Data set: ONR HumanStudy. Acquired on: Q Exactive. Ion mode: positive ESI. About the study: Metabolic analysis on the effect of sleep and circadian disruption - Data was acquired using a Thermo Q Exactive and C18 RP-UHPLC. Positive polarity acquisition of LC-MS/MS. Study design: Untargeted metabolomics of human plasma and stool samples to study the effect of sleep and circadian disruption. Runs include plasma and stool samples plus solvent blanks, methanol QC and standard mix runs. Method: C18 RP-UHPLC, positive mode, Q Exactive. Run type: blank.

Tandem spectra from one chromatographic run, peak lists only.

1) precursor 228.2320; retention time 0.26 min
228.2356   0.640
212.1286   0.123
211.1260   1.000
205.0123   0.130
190.9988   0.035
181.9530   0.035
163.9424   0.093
116.0715   0.034
100.9494   0.042
84.9603   0.035

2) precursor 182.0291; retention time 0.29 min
160.0135   0.118
159.9690   0.217
159.0129   1.000
144.9974   0.120
141.9586   0.175
131.9742   0.385
130.9819   0.159
116.9660   0.132
113.9636   0.815
72.9372   0.096

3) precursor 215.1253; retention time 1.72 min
215.1254   1.000
198.1138   0.065
194.9457   0.040
193.9499   0.224
192.9482   0.328
183.0075   0.039
173.0840   0.050
155.0715   0.052
126.0918   0.039
74.0970   0.132

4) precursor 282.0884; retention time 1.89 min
282.0891   0.405
207.0424   0.229
206.0388   1.000
205.0468   0.135
159.0099   0.099
158.0065   0.427
125.0906   0.176
124.0869   0.644
108.0443   0.291
92.0493   0.125

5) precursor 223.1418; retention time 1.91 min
223.1414   1.000
200.9726   0.161
199.9964   0.212
177.9562   0.104
176.9808   0.179
174.9953   0.044
159.9691   0.100
155.9745   0.188
141.9606   0.075
113.9636   0.112

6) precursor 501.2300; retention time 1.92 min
302.0789   0.061
301.0718   0.426
224.1452   0.117
223.1414   1.000

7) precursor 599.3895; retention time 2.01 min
216.1261   0.236
202.1091   0.088
123.1183   0.156
103.0952   0.045
102.0912   1.000
84.0814   0.145
61.0409   0.032

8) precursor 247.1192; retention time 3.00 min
247.1182   1.000
230.1420   0.076
224.9620   0.085
206.9504   0.018
201.9460   0.025
184.9709   0.042
175.0763   0.066
124.0869   0.209
87.9618   0.012
84.9603   0.018

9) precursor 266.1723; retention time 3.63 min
244.9684   0.316
244.9221   0.069
238.9207   0.277
226.9546   0.425
221.9053   0.515
220.9059   1.000
202.8980   0.197
192.9132   0.114
137.1419   0.052
73.0292   0.212

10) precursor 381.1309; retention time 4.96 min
381.1306   1.000
335.8679   0.027
278.2974   0.016
264.2708   0.031
236.2407   0.071
184.0737   0.179
59.0499   0.018

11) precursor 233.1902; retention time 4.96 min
233.1897   1.000
217.1614   0.040
211.9285   0.045
201.9456   0.038
193.1335   0.069
117.9985   0.063
95.0498   0.038
89.0605   0.057
88.0221   0.114
57.0706   0.081

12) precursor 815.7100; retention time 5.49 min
186.0777   0.040
185.0768   0.117
184.0733   1.000
146.9818   0.023
124.9998   0.045
86.0964   0.122
60.0811   0.022

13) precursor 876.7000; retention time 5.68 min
283.9979   0.029
185.0769   0.041
184.0733   1.000
146.9817   0.109
125.0000   0.045
86.0964   0.157
60.0811   0.022

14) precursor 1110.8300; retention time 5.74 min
782.5693   0.042
723.5051   0.047
716.5256   0.042
600.5139   0.115
599.5130   0.112
577.5244   0.036
146.9817   1.000
97.1018   0.033
95.0862   0.047
86.0965   0.376

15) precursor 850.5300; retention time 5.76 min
782.5827   0.045
185.0765   0.072
184.0733   1.000
184.0504   0.039
146.9818   0.406
125.0012   0.050
95.0862   0.032
86.0963   0.271
81.0706   0.039
60.0815   0.033

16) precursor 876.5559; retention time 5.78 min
625.5255   0.042
284.0028   0.073
268.0071   0.059
184.0734   1.000
146.9817   0.532
125.0009   0.039
95.0863   0.050
86.0964   0.299
81.0705   0.049
67.0549   0.046

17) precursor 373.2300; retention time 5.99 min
328.2335   0.114
327.2266   0.762
156.1643   0.046
90.9766   1.000
64.0553   0.040
54.0125   0.042

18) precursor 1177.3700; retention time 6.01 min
1175.4731   0.023
645.6312   0.024
185.0788   0.037
184.0733   1.000
146.9817   0.499
125.0008   0.067
95.0862   0.028
86.0962   0.248
81.0703   0.028
67.0547   0.023

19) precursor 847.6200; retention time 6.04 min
774.4896   0.028
730.4081   0.029
597.4942   0.040
409.2093   0.026
184.0733   1.000
146.9817   0.623
125.0006   0.046
86.0964   0.427
67.0549   0.029
57.0705   0.026

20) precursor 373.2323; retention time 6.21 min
337.7621   0.037
328.2354   0.251
327.2265   0.771
303.8736   0.042
193.0989   0.035
189.2163   0.036
177.8325   0.038
90.9765   1.000

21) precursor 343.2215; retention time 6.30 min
343.2209   1.000
299.1996   0.239
248.1183   0.067
98.0487   0.067
95.0291   0.049
90.9771   0.200
78.9366   0.055

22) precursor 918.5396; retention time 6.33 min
783.5783   0.036
782.5762   0.084
723.5012   0.043
599.5128   0.104
146.9818   1.000
109.1020   0.036
95.0863   0.037
86.0963   0.353
69.0705   0.036
57.0706   0.036

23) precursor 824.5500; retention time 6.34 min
705.5834   0.023
185.0779   0.023
184.0733   1.000
162.9563   0.045
146.9816   0.224
143.1191   0.037
125.0007   0.020
87.1001   0.021
86.0964   0.245

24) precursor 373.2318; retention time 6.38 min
373.2346   0.203
328.2291   0.210
327.2256   0.675
122.9470   0.027
121.8621   0.027
90.9765   1.000
75.0073   0.025
54.0460   0.022

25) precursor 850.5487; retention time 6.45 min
783.5833   0.082
782.5735   0.098
599.5009   0.123
577.5256   0.051
184.0732   0.408
146.9817   1.000
95.0862   0.028
86.0964   0.360
69.0705   0.027
57.0705   0.030

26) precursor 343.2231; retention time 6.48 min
343.2217   1.000
299.1976   0.201
107.9677   0.080
90.9771   0.234
50.9896   0.056

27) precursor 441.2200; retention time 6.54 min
374.2415   0.054
373.2333   0.442
364.0075   0.049
328.2343   0.190
327.2262   0.676
260.8936   0.046
158.9648   0.056
90.9765   1.000
71.0861   0.043
59.0611   0.072

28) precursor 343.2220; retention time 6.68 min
343.2218   1.000
299.1979   0.089
278.7521   0.055
90.9770   0.110
90.9358   0.046

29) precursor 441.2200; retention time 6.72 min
374.2404   0.115
373.2333   0.681
334.6612   0.062
328.2359   0.296
327.2256   0.913
271.1565   0.083
242.1062   0.058
158.9658   0.087
90.9765   1.000
59.0609   0.064

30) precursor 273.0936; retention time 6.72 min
273.0937   1.000
233.0787   0.013
190.9860   0.008
150.1045   0.043
126.8910   0.008
126.1530   0.007
118.1233   0.008
92.1154   0.007
78.9140   0.008
55.9217   0.006

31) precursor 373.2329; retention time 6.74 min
328.2304   0.231
327.2264   0.854
98.0127   0.031
90.9765   1.000

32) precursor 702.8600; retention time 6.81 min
294.9431   0.084
235.8024   0.057
226.9509   1.000
184.0751   0.069
158.9639   0.653
119.9480   0.045
90.9765   0.640

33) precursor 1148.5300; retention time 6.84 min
851.0067   0.067
536.3247   0.052
361.0328   0.053
299.0648   0.070
285.0118   0.078
255.8365   0.060
171.0850   0.064
146.9818   1.000
91.0580   0.229
86.0963   0.369

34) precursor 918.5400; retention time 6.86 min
783.5833   0.049
782.5842   0.103
723.5020   0.043
599.5111   0.124
146.9817   1.000
95.0862   0.047
86.0964   0.389
85.1017   0.038
83.0860   0.034
57.0706   0.038

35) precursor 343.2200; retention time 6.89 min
343.2214   1.000
299.1999   0.224
268.2545   0.059
248.8259   0.051
146.0775   0.051
133.0870   0.053
132.0455   0.067
92.9457   0.061
90.9778   0.240
56.0287   0.044

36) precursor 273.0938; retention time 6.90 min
273.0938   1.000
233.0790   0.009
183.7830   0.007
150.1047   0.037
124.8606   0.006
90.9774   0.009
62.9823   0.006
55.9603   0.005

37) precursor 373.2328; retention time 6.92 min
373.2365   0.214
328.2351   0.158
327.2261   0.785
269.7593   0.030
205.2312   0.028
158.9658   0.038
90.9765   1.000
63.9093   0.020
57.9638   0.022

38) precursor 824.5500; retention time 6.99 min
381.6855   0.035
363.9765   0.030
185.0775   0.036
184.0734   1.000
162.9581   0.099
146.9817   0.200
143.1192   0.037
125.0013   0.040
86.0965   0.222
85.1016   0.037

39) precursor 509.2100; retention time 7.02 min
374.2391   0.105
373.2318   0.904
328.2351   0.251
327.2261   0.886
218.9876   0.068
190.1002   0.065
158.9660   0.085
140.1677   0.075
114.9296   0.076
90.9766   1.000

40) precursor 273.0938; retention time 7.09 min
273.0938   1.000
196.8375   0.007
150.1046   0.034
89.0501   0.006

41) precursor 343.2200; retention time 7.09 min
343.2223   1.000
299.2002   0.228
246.1779   0.056
133.0872   0.050
90.9773   0.238
89.0605   0.049
83.0125   0.044

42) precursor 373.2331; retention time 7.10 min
328.2302   0.253
327.2261   0.965
158.9658   0.059
123.9651   0.030
95.8703   0.029
90.9766   1.000

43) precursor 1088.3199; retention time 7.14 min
359.0279   0.343
357.0682   0.191
356.0709   0.269
355.0698   0.456
299.0604   0.419
285.0085   0.275
237.0788   0.702
167.0554   0.272
91.0573   1.000
73.0470   0.228

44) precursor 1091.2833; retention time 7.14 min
357.0741   0.262
355.0760   0.156
300.0657   0.106
299.0637   0.233
239.0795   0.139
237.0827   0.294
167.0582   0.278
146.9829   0.229
91.0572   1.000
73.0476   0.120

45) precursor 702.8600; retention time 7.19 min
294.9402   0.081
226.9511   1.000
184.0753   0.093
169.9772   0.041
158.9638   0.627
90.9765   0.885

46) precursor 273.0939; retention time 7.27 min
273.0938   1.000
233.0791   0.008
223.9576   0.006
203.1460   0.007
150.1043   0.040
59.9261   0.007

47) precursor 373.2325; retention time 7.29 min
373.2328   0.198
328.2303   0.246
327.2263   0.929
121.0282   0.026
90.9766   1.000
74.9579   0.028
67.0510   0.024
58.0357   0.022

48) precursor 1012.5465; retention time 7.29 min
808.5956   0.101
626.5256   0.049
625.5309   0.126
603.5436   0.037
355.0789   0.036
299.0656   0.031
146.9818   1.000
95.0862   0.041
91.0579   0.081
86.0964   0.331

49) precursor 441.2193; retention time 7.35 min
374.2417   0.230
373.2320   0.939
328.2353   0.096
327.2269   0.943
250.1522   0.061
211.8566   0.056
158.9662   0.094
90.9765   1.000
59.0612   0.077

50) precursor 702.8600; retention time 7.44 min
697.7415   0.036
362.9341   0.086
316.9476   0.044
294.9431   0.169
226.9511   1.000
184.0754   0.168
158.9640   0.807
154.8639   0.037
90.9765   0.845

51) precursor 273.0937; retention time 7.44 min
273.0938   1.000
233.0790   0.014
202.2128   0.008
191.8298   0.008
150.1045   0.035
87.0456   0.007
75.0504   0.007
74.9507   0.007
64.9216   0.007

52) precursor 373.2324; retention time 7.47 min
373.2364   0.265
328.2365   0.183
327.2259   0.869
272.8018   0.026
184.0079   0.028
158.9648   0.027
118.8436   0.030
90.9765   1.000
85.9916   0.024
64.9583   0.023

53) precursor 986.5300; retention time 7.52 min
782.5867   0.104
599.5007   0.060
557.2148   0.052
278.8948   0.049
146.9817   1.000
95.0860   0.046
86.0964   0.451
69.0468   0.040
63.0083   0.047
50.0528   0.038

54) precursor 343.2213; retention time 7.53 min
343.2219   1.000
299.1996   0.186
107.9678   0.059
100.0307   0.049
90.9774   0.243
60.9430   0.041

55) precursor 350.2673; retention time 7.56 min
350.2664   1.000
311.1996   0.067
311.1274   0.226
305.2679   0.140
304.2600   0.616
283.0899   0.070
254.0326   0.083
227.7724   0.069
90.9772   0.071
81.9467   0.059

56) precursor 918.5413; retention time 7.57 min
782.5841   0.116
723.4983   0.037
600.5104   0.036
599.5110   0.127
577.5284   0.053
146.9817   1.000
95.0863   0.044
86.0964   0.324
69.0706   0.047
57.0705   0.046

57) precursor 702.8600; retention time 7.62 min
635.1718   0.040
540.2331   0.039
481.9945   0.048
362.9317   0.051
294.9417   0.141
226.9511   1.000
184.0755   0.161
158.9639   0.644
92.1027   0.033
90.9765   0.868

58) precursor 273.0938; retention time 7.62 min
273.0937   1.000
233.0797   0.011
229.2369   0.008
216.1145   0.009
201.1670   0.009
150.1039   0.018
100.9085   0.007
79.9695   0.007
78.0028   0.008

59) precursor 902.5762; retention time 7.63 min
721.3722   0.048
651.5380   0.054
441.9088   0.045
255.2311   0.037
184.0733   0.318
146.9818   1.000
86.0964   0.578
83.0862   0.047
71.0863   0.044
57.0705   0.038

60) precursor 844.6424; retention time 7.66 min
185.0768   0.048
184.0733   1.000
146.9817   0.138
124.9999   0.036
86.0964   0.166
57.0703   0.025

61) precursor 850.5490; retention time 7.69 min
782.5647   0.040
723.4908   0.032
599.4991   0.045
185.0771   0.053
184.0734   1.000
146.9818   0.450
124.9998   0.059
95.0854   0.041
86.0964   0.355
81.0699   0.032
